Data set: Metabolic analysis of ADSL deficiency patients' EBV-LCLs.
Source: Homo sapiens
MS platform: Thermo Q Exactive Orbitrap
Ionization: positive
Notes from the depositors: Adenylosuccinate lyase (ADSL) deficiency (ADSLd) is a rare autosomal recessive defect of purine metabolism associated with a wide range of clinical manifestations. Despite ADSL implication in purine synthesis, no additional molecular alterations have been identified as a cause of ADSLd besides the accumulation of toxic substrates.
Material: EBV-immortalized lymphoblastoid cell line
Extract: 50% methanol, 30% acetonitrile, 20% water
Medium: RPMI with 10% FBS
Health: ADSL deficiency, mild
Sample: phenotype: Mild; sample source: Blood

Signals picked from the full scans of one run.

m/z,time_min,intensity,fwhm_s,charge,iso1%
187.999,12.34,8.1e4,32,-,-
128.107,12.34,7.5e4,27,-,-
132.121,12.36,6.7e5,6,-,-
151.123,12.36,1.9e5,87,-,-
203.007,12.36,1.6e5,43,-,-
112.039,12.36,8.8e4,122,-,-
296.150,12.36,7.2e4,36,-,-
276.196,12.38,3.2e5,395,-,-
104.078,12.38,3.0e5,6,-,-
188.092,12.38,2.8e5,118,-,-
104.136,12.38,2.2e5,13,-,-
142.086,12.38,2.0e5,393,-,-
198.113,12.38,1.7e5,124,-,-
228.123,12.38,1.6e5,80,-,-
190.050,12.38,1.4e5,86,-,-
167.107,12.38,1.4e5,362,-,-
168.123,12.38,1.4e5,43,-,-
235.154,12.38,1.3e5,27,-,-
212.063,12.38,1.1e5,23,-,-
184.133,12.38,1.1e5,11,-,-
104.088,12.38,1.1e5,8,-,-
153.066,12.38,1.0e5,154,-,-
286.201,12.38,9.9e4,79,-,-
155.107,12.38,9.7e4,36,-,-
164.136,12.38,9.2e4,19,-,-
251.164,12.38,9.0e4,27,-,-
156.066,12.38,8.4e4,23,-,-
154.044,12.38,8.4e4,48,-,-
236.995,12.38,8.3e4,20,-,-
207.138,12.38,8.1e4,20,-,-
215.164,12.38,8.0e4,22,-,-
125.084,12.38,8.0e4,14,-,-
239.128,12.38,8.0e4,37,-,-
96.044,12.38,7.9e4,32,-,-
160.061,12.38,7.7e4,8,-,-
104.118,12.40,4.6e5,10,-,-
104.098,12.40,3.1e5,9,-,-
104.116,12.40,2.1e5,13,-,-
104.094,12.40,1.8e5,9,-,-
112.076,12.40,1.0e5,201,-,-
353.921,12.40,9.8e4,25,-,-
116.107,12.40,8.5e4,20,-,-
194.102,12.40,7.3e4,42,-,-
240.925,12.42,4.0e5,58,-,-
436.879,12.42,1.3e5,37,-,-
710.078,12.42,1.2e5,19,-,-
124.076,12.42,1.0e5,30,-,-
710.219,12.42,8.2e4,19,-,-
98.984,12.44,4.4e5,14,-,-
139.050,12.44,2.0e5,127,-,-
212.065,12.44,1.1e5,25,-,-
117.091,12.44,9.7e4,8,-,-
208.119,12.44,9.5e4,21,-,-
223.097,12.44,8.4e4,23,-,-
118.082,12.44,7.6e4,72,-,-
193.134,12.46,1.5e5,61,-,-
199.108,12.46,1.2e5,95,-,-
85.051,12.46,9.9e4,66,-,-
232.118,12.46,9.8e4,306,-,-
214.107,12.46,8.4e4,33,-,-
89.060,12.46,8.3e4,8,-,-
226.107,12.46,7.9e4,72,-,-
109.101,12.46,7.8e4,11,-,-
111.080,12.46,7.5e4,9,-,-
405.009,12.48,4.1e5,11,-,-
202.107,12.48,2.1e5,394,-,-
104.120,12.48,1.5e5,11,-,-
206.102,12.48,1.3e5,118,-,-
478.835,12.48,1.3e5,52,-,-
196.097,12.48,1.2e5,240,-,-
211.108,12.48,9.9e4,8,-,-
261.145,12.48,8.7e4,28,-,-
244.191,12.48,8.5e4,174,-,-
243.134,12.48,7.6e4,13,-,-
277.199,12.48,7.2e4,26,-,-
589.044,12.51,2.4e5,9,-,-
273.037,12.51,8.7e4,5,-,-
189.087,12.51,7.7e4,52,-,-
126.091,12.51,7.7e4,142,-,-
422.036,12.53,4.9e5,11,-,-
218.102,12.53,1.2e5,258,-,-
212.109,12.53,9.1e4,11,-,-
241.144,12.53,7.9e4,47,-,-
610.184,12.55,8.7e4,110,-,-
262.144,12.55,8.5e4,65,-,-
151.087,12.55,7.3e4,9,-,-
380.858,12.57,1.8e5,59,-,-
212.128,12.57,1.5e5,27,-,-
295.166,12.57,1.0e5,115,-,-
291.130,12.59,8.9e5,9,1,11
617.948,12.59,5.6e5,23,-,-
177.051,12.59,2.2e5,10,-,-
134.045,12.59,2.2e5,8,-,-
244.118,12.59,1.2e5,109,-,-
267.159,12.59,1.1e5,139,-,-
280.164,12.59,9.5e4,221,-,-
258.110,12.59,8.2e4,10,-,-
199.033,12.59,7.8e4,8,-,-
706.083,12.61,3.4e5,26,-,-
705.940,12.61,3.3e5,14,-,-
706.226,12.61,3.3e5,19,-,-
706.512,12.61,2.6e5,8,-,-
617.698,12.61,1.7e5,19,-,-
372.186,12.61,9.7e4,42,-,-
156.066,12.61,7.8e4,32,-,-
118.082,12.61,7.2e4,60,-,-
158.081,12.63,2.1e5,433,-,-
247.129,12.63,1.0e5,366,-,-
824.096,12.63,9.1e4,9,-,-
364.065,12.65,4.5e5,11,-,-
705.796,12.65,1.6e5,21,-,-
706.655,12.65,1.5e5,16,-,-
115.050,12.65,7.5e4,49,-,-
238.092,12.65,7.3e4,8,-,-
160.097,12.67,4.6e5,249,-,-
617.823,12.67,3.6e5,23,2,79
458.861,12.67,1.9e5,38,-,-
152.057,12.67,1.2e5,11,-,-
823.929,12.67,9.2e4,15,-,-
578.820,12.67,7.4e4,13,-,-
98.984,12.70,3.7e5,10,-,-
176.092,12.70,1.9e5,397,-,-
192.087,12.70,8.1e4,32,-,-
618.199,12.72,4.6e5,16,-,-
260.197,12.72,3.4e5,13,-,-
360.884,12.72,2.9e5,44,-,-
706.369,12.72,2.4e5,28,-,-
823.763,12.72,1.3e5,19,-,-
500.817,12.72,1.1e5,33,-,-
708.368,12.72,9.0e4,15,-,-
618.074,12.76,3.9e5,20,-,-
823.595,12.76,1.7e5,14,-,-
374.107,12.76,1.1e5,9,-,-
375.115,12.78,6.6e5,9,1,15
382.866,12.78,2.8e5,37,-,-
484.277,12.78,1.3e5,10,-,-
261.037,12.78,9.1e4,6,-,-
139.098,12.80,1.2e5,22,-,-
140.082,12.80,1.1e5,33,-,-
823.427,12.80,1.1e5,23,-,-
300.892,12.80,1.0e5,44,-,-
600.801,12.80,9.2e4,18,-,-
223.097,12.80,8.0e4,63,-,-
122.071,12.82,3.6e5,22,-,-
258.663,12.82,1.2e5,14,-,-
277.103,12.84,3.4e5,8,-,-
480.843,12.84,1.7e5,39,-,-
220.182,12.84,8.4e4,124,-,-
262.907,12.86,7.3e5,95,-,-
422.036,12.86,6.1e5,15,-,-
405.010,12.86,2.3e5,15,-,-
426.992,12.86,1.5e5,15,-,-
305.098,12.86,7.4e4,8,-,-
144.048,12.88,2.2e5,23,-,-
262.051,12.88,9.7e4,40,-,-
744.082,12.91,1.4e5,11,-,-
177.087,12.93,1.0e5,109,-,-
181.097,12.95,7.7e4,12,-,-
129.102,12.97,8.8e5,213,-,-
132.077,12.97,4.4e5,5,-,-
183.975,12.97,3.2e5,128,-,-
393.286,12.97,2.7e5,5,-,-
432.280,12.97,2.4e5,403,-,-
162.113,12.97,2.3e5,6,-,-
205.155,12.97,2.0e5,15,-,-
270.148,12.97,2.0e5,52,-,-
185.092,12.97,1.4e5,243,-,-
452.395,12.97,1.4e5,46,-,-
118.091,12.97,1.2e5,15,-,-
101.107,12.97,1.2e5,34,-,-
496.421,12.97,1.0e5,15,-,-
297.917,12.97,9.9e4,85,-,-
430.072,12.97,7.9e4,38,-,-
179.128,12.97,7.7e4,94,-,-
319.899,12.97,7.4e4,14,-,-
227.139,12.97,7.3e4,48,-,-
205.086,12.97,7.3e4,19,-,-
139.087,12.97,7.2e4,34,-,-
141.066,12.99,1.3e5,228,-,-
204.123,12.99,1.1e5,331,-,-
206.140,12.99,9.6e4,127,-,-
502.825,13.01,8.5e4,27,-,-
613.159,13.03,3.2e5,10,1,30
307.083,13.03,1.9e5,13,-,-
705.795,13.03,9.9e4,10,-,-
304.162,13.03,8.2e4,9,-,-
844.419,13.05,1.2e5,20,-,-
98.984,13.07,3.8e5,5,-,-
212.064,13.07,1.9e5,19,-,-
212.180,13.07,8.3e4,15,-,-
238.038,13.07,8.1e4,5,-,-
172.097,13.10,2.2e5,407,-,-
525.030,13.10,1.6e5,24,-,-
134.118,13.10,1.3e5,23,-,-
342.202,13.10,1.2e5,42,-,-
212.113,13.10,9.3e4,33,-,-
212.075,13.10,8.4e4,25,-,-
212.085,13.14,4.0e5,86,-,-
707.504,13.14,9.5e4,6,-,-
212.011,13.14,8.9e4,63,-,-
